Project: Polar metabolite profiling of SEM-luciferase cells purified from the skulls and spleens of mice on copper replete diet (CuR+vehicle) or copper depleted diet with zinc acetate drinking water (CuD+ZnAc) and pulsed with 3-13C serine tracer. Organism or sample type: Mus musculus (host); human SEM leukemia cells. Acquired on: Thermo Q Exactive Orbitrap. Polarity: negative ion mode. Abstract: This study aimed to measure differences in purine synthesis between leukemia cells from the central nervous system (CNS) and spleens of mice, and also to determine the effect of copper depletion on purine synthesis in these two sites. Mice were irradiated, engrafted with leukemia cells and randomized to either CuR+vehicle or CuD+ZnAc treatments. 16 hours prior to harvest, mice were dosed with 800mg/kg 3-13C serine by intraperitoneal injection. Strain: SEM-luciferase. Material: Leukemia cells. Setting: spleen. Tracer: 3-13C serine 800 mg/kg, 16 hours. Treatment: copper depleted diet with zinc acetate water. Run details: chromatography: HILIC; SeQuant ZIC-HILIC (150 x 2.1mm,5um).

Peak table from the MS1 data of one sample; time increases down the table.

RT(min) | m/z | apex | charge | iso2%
7.89 | 187.098 | 3.6e5 | - | -
7.89 | 100.987 | 3.6e5 | - | -
7.89 | 335.953 | 3.2e5 | - | -
7.89 | 257.099 | 2.9e5 | - | -
7.89 | 116.072 | 2.5e5 | - | -
7.91 | 218.031 | 1.7e6 | - | -
7.91 | 335.063 | 1.1e6 | - | -
7.91 | 564.953 | 9.8e5 | - | -
7.91 | 121.012 | 8.8e5 | - | -
7.91 | 256.996 | 6.8e5 | - | -
7.91 | 419.065 | 5.3e5 | - | -
7.91 | 198.986 | 4.1e5 | - | -
7.91 | 277.975 | 2.6e5 | - | -
7.93 | 281.471 | 1.6e6 | - | -
7.93 | 166.055 | 1.2e6 | - | -
7.93 | 165.002 | 7.3e5 | - | -
7.93 | 136.041 | 6.4e5 | - | -
7.93 | 352.955 | 4.2e5 | - | -
7.93 | 78.959 | 3.1e5 | - | -
7.93 | 98.025 | 2.8e5 | - | -
7.93 | 278.061 | 2.5e5 | - | -
7.95 | 221.082 | 4.7e5 | - | -
7.95 | 153.031 | 3.6e5 | - | -
7.95 | 118.015 | 2.4e5 | - | -
7.97 | 255.233 | 2.9e6 | - | -
7.97 | 232.984 | 2.8e6 | - | -
7.97 | 119.035 | 2.1e6 | - | -
7.97 | 383.987 | 1.8e6 | - | -
7.97 | 326.189 | 1.5e6 | - | -
7.97 | 350.976 | 1.1e6 | - | -
7.97 | 538.084 | 8.3e5 | - | -
7.97 | 678.139 | 6.4e5 | - | -
7.97 | 274.972 | 4.6e5 | - | -
7.97 | 102.056 | 4.2e5 | - | -
7.97 | 153.020 | 4.0e5 | - | -
7.97 | 260.993 | 3.7e5 | - | -
7.97 | 107.992 | 3.4e5 | - | -
7.97 | 229.959 | 3.4e5 | - | -
7.97 | 184.992 | 3.4e5 | - | -
7.97 | 199.171 | 3.2e5 | - | -
7.97 | 545.080 | 2.5e5 | - | -
7.99 | 435.079 | 3.0e6 | - | -
7.99 | 303.466 | 2.4e6 | - | -
7.99 | 146.046 | 2.1e6 | - | -
7.99 | 138.986 | 1.9e6 | - | -
7.99 | 110.991 | 1.6e6 | - | -
7.99 | 80.965 | 1.5e6 | - | -
7.99 | 304.062 | 1.4e6 | - | -
7.99 | 234.981 | 1.1e6 | - | -
7.99 | 212.076 | 7.6e5 | - | -
7.99 | 122.991 | 7.6e5 | - | -
7.99 | 205.160 | 6.8e5 | - | -
7.99 | 407.064 | 6.1e5 | - | -
7.99 | 249.062 | 5.5e5 | - | -
7.99 | 168.985 | 4.8e5 | - | -
7.99 | 132.031 | 4.5e5 | - | -
7.99 | 137.036 | 4.0e5 | - | -
7.99 | 109.041 | 3.8e5 | - | -
7.99 | 145.051 | 3.7e5 | - | -
7.99 | 394.064 | 3.0e5 | - | -
7.99 | 139.004 | 2.6e5 | - | -
8.01 | 203.020 | 2.2e6 | - | -
8.01 | 389.035 | 1.0e6 | - | -
8.01 | 369.058 | 9.4e5 | - | -
8.01 | 340.061 | 5.9e5 | - | -
8.01 | 96.978 | 4.7e5 | - | -
8.01 | 313.054 | 4.4e5 | - | -
8.01 | 327.181 | 3.3e5 | - | -
8.01 | 307.067 | 3.1e5 | - | -
8.03 | 152.989 | 2.0e6 | - | -
8.03 | 408.060 | 1.2e6 | - | -
8.03 | 88.988 | 1.1e6 | - | -
8.03 | 127.052 | 9.0e5 | - | -
8.03 | 544.071 | 8.9e5 | - | -
8.03 | 336.328 | 8.8e5 | - | -
8.03 | 76.970 | 8.0e5 | - | -
8.03 | 316.035 | 6.6e5 | - | -
8.03 | 205.036 | 6.5e5 | - | -
8.03 | 256.237 | 5.5e5 | - | -
8.03 | 137.941 | 4.8e5 | - | -
8.04 | 283.265 | 1.4e6 | - | -
8.04 | 478.070 | 8.6e5 | - | -
8.04 | 506.097 | 6.0e5 | - | -
8.04 | 129.039 | 5.5e5 | - | -
8.04 | 392.053 | 5.4e5 | - | -
8.06 | 192.023 | 2.9e6 | - | -
8.06 | 393.050 | 2.7e6 | - | -
8.06 | 608.162 | 2.1e6 | - | -
8.06 | 365.038 | 2.0e6 | - | -
8.06 | 381.111 | 1.8e6 | - | -
8.06 | 429.050 | 1.6e6 | - | -
8.06 | 259.985 | 1.6e6 | - | -
8.06 | 503.056 | 7.3e5 | - | -
8.08 | 662.105 | 2.9e6 | - | -
8.08 | 607.940 | 2.9e6 | - | -
8.08 | 487.201 | 1.6e6 | - | -
8.08 | 86.025 | 7.3e5 | - | -
8.10 | 243.018 | 2.5e6 | - | -
8.12 | 125.007 | 2.8e6 | - | -
8.12 | 406.010 | 1.9e6 | - | -
8.12 | 787.121 | 1.7e6 | - | -
8.12 | 83.014 | 1.7e6 | - | -
8.12 | 361.048 | 1.4e6 | - | -
8.14 | 457.091 | 1.9e6 | - | -
8.14 | 126.012 | 1.6e6 | - | -
8.16 | 79.957 | 2.0e6 | - | -
8.18 | 86.001 | 3.3e6 | - | -
8.18 | 353.994 | 2.1e6 | - | -
8.20 | 174.990 | 2.8e6 | - | -
8.22 | 88.012 | 2.2e6 | - | -
8.24 | 174.983 | 3.4e6 | - | -
8.24 | 175.075 | 2.7e6 | - | -
8.25 | 73.030 | 2.6e6 | - | -
8.25 | 117.008 | 2.4e6 | - | -
8.25 | 91.717 | 2.3e6 | - | -
8.35 | 131.035 | 2.6e6 | - | -
8.35 | 375.004 | 2.5e6 | - | -
8.35 | 570.999 | 2.2e6 | - | -
8.37 | 487.201 | 2.2e6 | - | -
8.37 | 72.993 | 1.6e6 | - | -
8.37 | 393.014 | 1.5e6 | - | -
8.39 | 389.014 | 2.9e6 | - | -
8.39 | 571.055 | 1.6e6 | - | -
8.43 | 253.003 | 3.1e6 | - | -
8.43 | 349.043 | 1.8e6 | - | -
8.48 | 501.218 | 3.3e6 | - | -
8.50 | 334.077 | 2.6e6 | - | -
8.50 | 210.983 | 2.5e6 | - | -
8.50 | 72.993 | 1.6e6 | - | -
8.50 | 324.095 | 1.3e6 | - | -
8.54 | 254.992 | 1.5e6 | - | -
8.56 | 175.051 | 3.3e6 | - | -
8.58 | 174.991 | 2.8e6 | - | -
8.58 | 175.057 | 2.6e6 | - | -
8.60 | 321.047 | 3.3e6 | - | -
8.62 | 247.047 | 1.9e6 | - | -
8.62 | 128.007 | 1.3e6 | - | -
8.62 | 91.717 | 1.1e6 | - | -
8.62 | 350.976 | 9.9e5 | - | -
8.64 | 305.052 | 3.0e6 | - | -
8.64 | 146.051 | 2.4e6 | - | -
8.64 | 681.099 | 1.8e6 | - | -
8.64 | 116.983 | 8.0e5 | - | -
8.66 | 627.116 | 3.3e6 | 1 | -
8.66 | 323.063 | 2.9e6 | - | -
8.66 | 229.977 | 2.7e6 | - | -
8.66 | 505.064 | 2.5e6 | - | -
8.66 | 687.103 | 2.0e6 | 1 | -
8.66 | 570.999 | 1.9e6 | - | -
8.66 | 461.076 | 1.7e6 | - | -
8.66 | 287.042 | 1.2e6 | - | -
8.66 | 111.020 | 6.3e5 | - | -
8.67 | 147.043 | 1.6e6 | - | -
8.67 | 848.190 | 1.4e6 | - | -
8.67 | 201.022 | 1.3e6 | - | -
8.67 | 268.056 | 1.2e6 | - | -
8.67 | 253.032 | 1.0e6 | - | -
8.67 | 259.978 | 8.4e5 | - | -
8.69 | 511.068 | 3.3e6 | - | -
8.69 | 152.060 | 2.9e6 | - | -
8.69 | 89.025 | 2.1e6 | - | -
8.69 | 672.154 | 1.8e6 | - | -
8.69 | 353.010 | 1.2e6 | - | -
8.69 | 139.004 | 1.1e6 | - | -
8.69 | 335.036 | 1.1e6 | - | -
8.69 | 505.145 | 9.1e5 | - | -
8.69 | 535.028 | 8.9e5 | - | -
8.69 | 306.009 | 8.8e5 | - | -
8.69 | 141.020 | 8.5e5 | - | -
8.69 | 529.086 | 6.1e5 | - | -
8.71 | 98.967 | 1.9e6 | - | -
8.71 | 358.092 | 1.7e6 | - | -
8.71 | 315.082 | 1.3e6 | - | -
8.71 | 704.144 | 1.2e6 | - | -
8.71 | 398.004 | 1.2e6 | - | -
8.71 | 476.085 | 1.0e6 | - | -
8.71 | 212.066 | 9.9e5 | - | -
8.71 | 108.043 | 8.1e5 | - | -
8.71 | 307.990 | 7.5e5 | - | -
8.71 | 364.992 | 7.4e5 | - | -
8.71 | 394.053 | 6.3e5 | - | -
8.73 | 168.043 | 1.7e6 | - | -
8.73 | 329.113 | 1.4e6 | - | -
8.73 | 496.120 | 1.1e6 | - | -
8.73 | 461.109 | 9.9e5 | - | -
8.73 | 645.135 | 9.1e5 | - | -
8.73 | 629.115 | 8.0e5 | - | -
8.73 | 125.025 | 7.9e5 | - | -
8.73 | 333.078 | 5.0e5 | - | -
8.75 | 136.994 | 8.8e5 | - | -
8.75 | 353.055 | 7.6e5 | - | -
8.75 | 321.002 | 6.4e5 | - | -
8.77 | 117.020 | 2.9e6 | - | -
8.77 | 80.965 | 2.0e6 | - | -
8.77 | 412.064 | 1.8e6 | - | -
8.77 | 262.019 | 1.3e6 | - | -
8.77 | 409.100 | 1.3e6 | - | -
8.77 | 528.110 | 1.1e6 | - | -
8.77 | 185.970 | 1.0e6 | - | -
8.77 | 245.031 | 9.8e5 | - | -
